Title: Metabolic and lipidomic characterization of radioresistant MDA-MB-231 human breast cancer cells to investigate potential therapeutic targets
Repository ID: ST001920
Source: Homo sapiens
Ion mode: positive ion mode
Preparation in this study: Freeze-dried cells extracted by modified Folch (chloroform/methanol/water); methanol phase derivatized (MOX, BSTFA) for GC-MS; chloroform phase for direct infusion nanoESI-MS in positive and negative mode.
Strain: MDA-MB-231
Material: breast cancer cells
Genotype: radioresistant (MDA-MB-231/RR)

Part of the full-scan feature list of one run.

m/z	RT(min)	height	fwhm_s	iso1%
803.1	1.41	1.1e5	6	-
720.3	1.41	3.9e4	3	-
758.5	1.42	3.9e4	3	-
760.5	1.42	1.1e5	5	-
800.8	1.42	9.1e4	12	-
800.8	1.42	8.1e4	5	-
507.6	1.43	5.9e4	2	-
787.3	1.43	1.0e5	4	-
802.4	1.43	5.7e4	1	-
610.9	1.43	3.8e4	8	-
1035.9	1.43	3.9e4	1	-
732.7	1.44	5.6e4	4	-
594.8	1.44	3.7e4	12	-
1011.2	1.45	1.4e5	6	-
507.6	1.45	6.4e4	4	42
804.7	1.45	3.9e4	6	-
782.4	1.45	3.7e4	3	-
1011.6	1.46	1.1e5	3	-
787.0	1.46	1.1e5	3	-
803.3	1.46	9.9e4	4	-
578.9	1.46	3.8e4	3	-
746.5	1.46	3.7e4	8	52
1012.4	1.47	1.1e5	3	52
1013.2	1.47	5.3e4	7	-
802.5	1.47	7.9e4	11	-
1010.7	1.47	5.8e4	1	-
784.8	1.47	4.2e4	6	-
819.9	1.47	4.1e4	10	-
818.6	1.47	4.7e4	9	-
1012.2	1.47	9.5e4	7	-
761.5	1.47	5.9e4	5	-
1013.8	1.47	4.1e4	1	44
782.6	1.48	4.2e4	3	63
819.5	1.48	3.9e4	2	-
761.9	1.49	4.5e4	1	-
788.6	1.49	5.4e4	2	-
758.6	1.49	4.6e4	8	-
800.3	1.49	5.3e4	5	-
761.2	1.50	5.3e4	2	-
786.4	1.51	8.9e4	2	-
734.5	1.51	3.6e4	6	-
803.1	1.51	9.7e4	4	-
788.1	1.51	6.3e4	1	-
506.6	1.52	1.5e5	22	-
760.5	1.52	1.1e5	8	59
1010.8	1.52	9.0e4	4	-
1009.3	1.52	4.2e4	17	-
563.1	1.52	3.9e4	13	-
1011.4	1.53	1.4e5	4	-
787.0	1.53	1.2e5	28	-
1010.6	1.53	6.9e4	2	-
801.7	1.53	5.9e4	6	-
804.2	1.53	6.2e4	8	-
507.6	1.53	5.8e4	9	-
800.3	1.53	4.6e4	1	-
610.7	1.53	4.1e4	11	-
732.7	1.53	5.6e4	1	-
819.9	1.54	3.9e4	8	-
611.0	1.54	3.7e4	8	-
759.3	1.54	3.7e4	8	-
758.6	1.54	4.2e4	7	-
818.4	1.54	4.7e4	7	-
746.5	1.54	4.1e4	8	-
1012.4	1.55	9.1e4	3	-
801.3	1.55	6.8e4	8	-
761.4	1.55	6.3e4	7	65
720.4	1.55	4.6e4	8	-
819.4	1.55	4.3e4	4	-
732.5	1.55	6.5e4	19	-
787.7	1.56	9.6e4	15	-
610.4	1.56	4.3e4	3	-
1010.3	1.56	4.0e4	2	-
761.6	1.56	6.2e4	1	-
785.8	1.56	4.0e4	5	-
594.9	1.56	3.7e4	5	-
802.6	1.56	9.2e4	6	-
759.9	1.56	4.9e4	2	-
800.7	1.57	8.0e4	2	80
578.8	1.57	3.9e4	6	-
1011.0	1.57	1.0e5	1	-
782.6	1.57	3.6e4	4	-
804.0	1.57	5.7e4	4	-
532.2	1.57	3.8e4	7	-
732.7	1.57	5.6e4	2	-
1010.4	1.58	5.3e4	3	-
1011.1	1.58	1.2e5	3	78
1013.6	1.58	4.9e4	2	38
1010.6	1.58	5.0e4	1	-
803.4	1.59	9.9e4	6	-
563.2	1.59	3.6e4	5	-
786.7	1.59	1.1e5	6	-
1011.9	1.59	8.1e4	2	78
1011.4	1.59	1.2e5	7	-
594.9	1.59	3.8e4	2	-
801.0	1.59	8.5e4	15	-
819.1	1.59	5.3e4	13	-
734.6	1.59	3.8e4	8	-
748.5	1.59	3.7e4	1	33
761.5	1.60	6.4e4	18	-
785.9	1.60	4.6e4	1	-
746.5	1.60	3.8e4	10	-
1014.2	1.61	4.2e4	7	-
720.4	1.61	4.5e4	9	-
760.5	1.61	1.1e5	5	-
801.5	1.62	8.0e4	15	-
788.8	1.62	6.4e4	10	-
594.7	1.62	4.7e4	4	-
1010.6	1.62	4.7e4	3	-
800.4	1.63	5.7e4	3	-
1009.4	1.63	4.3e4	9	89
800.6	1.63	6.9e4	9	-
507.6	1.63	6.2e4	4	39
733.5	1.63	3.7e4	8	-
787.1	1.64	1.1e5	7	-
786.3	1.65	9.2e4	1	-
761.2	1.65	4.3e4	2	-
507.7	1.65	3.9e4	0	-
734.6	1.65	3.6e4	6	-
1011.8	1.65	1.1e5	3	-
802.1	1.65	6.5e4	5	-
563.0	1.65	3.9e4	6	-
819.1	1.65	5.5e4	5	-
818.9	1.65	5.4e4	9	-
720.4	1.65	4.2e4	4	-
1010.4	1.65	4.1e4	4	-
804.2	1.66	5.8e4	11	-
1010.8	1.66	7.5e4	1	-
785.9	1.66	4.2e4	4	-
785.3	1.66	3.7e4	8	-
758.5	1.66	5.2e4	5	-
1009.4	1.66	4.2e4	4	-
1011.5	1.66	1.4e5	6	-
758.6	1.66	4.7e4	4	-
578.7	1.66	3.7e4	16	-
786.4	1.67	9.2e4	2	-
760.6	1.67	1.2e5	3	45
789.3	1.67	4.7e4	2	-
610.3	1.67	3.8e4	12	-
732.5	1.67	5.7e4	3	-
1011.0	1.68	1.2e5	3	-
1012.7	1.68	7.7e4	4	-
768.4	1.68	4.1e4	4	43
786.9	1.68	1.2e5	20	67
802.2	1.68	7.6e4	7	-
801.3	1.68	6.8e4	4	-
820.1	1.68	4.1e4	7	-
578.8	1.68	4.0e4	2	-
785.8	1.68	3.8e4	3	-
1012.3	1.69	1.1e5	16	52
788.4	1.69	7.2e4	12	-
803.3	1.69	9.7e4	7	-
789.0	1.69	4.5e4	2	-
1013.1	1.70	7.3e4	10	-
507.6	1.70	5.4e4	3	-
761.2	1.70	4.6e4	2	-
819.2	1.71	5.2e4	7	-
1011.1	1.71	1.3e5	6	-
804.1	1.71	5.3e4	3	-
784.9	1.71	3.8e4	15	-
746.5	1.71	3.9e4	4	-
759.4	1.71	3.8e4	9	-
563.2	1.72	3.9e4	11	-
760.5	1.72	1.2e5	4	-
732.5	1.72	6.2e4	4	-
789.4	1.72	3.9e4	9	-
787.9	1.72	7.5e4	3	-
732.6	1.72	5.9e4	5	-
818.4	1.72	4.0e4	6	-
786.1	1.73	5.7e4	2	-
789.0	1.73	3.9e4	3	-
800.9	1.73	7.9e4	8	-
760.6	1.74	9.6e4	1	-
1010.4	1.74	5.0e4	4	-
802.9	1.74	9.1e4	4	-
507.6	1.74	5.5e4	3	-
595.0	1.74	3.6e4	4	60
1011.8	1.74	9.5e4	1	-
758.6	1.74	3.9e4	4	-
734.6	1.75	3.7e4	10	49
1010.7	1.75	6.0e4	1	-
787.3	1.75	1.2e5	5	-
1009.2	1.75	4.0e4	8	-
761.2	1.75	5.1e4	5	-
758.6	1.75	4.7e4	3	-
720.4	1.75	4.6e4	9	-
761.7	1.75	5.7e4	5	-
800.5	1.76	6.1e4	3	-
1013.3	1.76	6.8e4	9	-
788.6	1.76	6.0e4	8	-
785.9	1.76	5.3e4	2	-
819.6	1.77	4.4e4	3	-
819.1	1.77	5.5e4	6	-
802.9	1.78	1.1e5	12	-
732.5	1.78	5.4e4	2	-
788.3	1.78	7.4e4	8	-
507.6	1.78	5.7e4	6	-
610.8	1.78	3.8e4	7	-
803.3	1.78	9.8e4	3	-
760.6	1.78	1.2e5	2	-
801.8	1.78	5.6e4	9	-
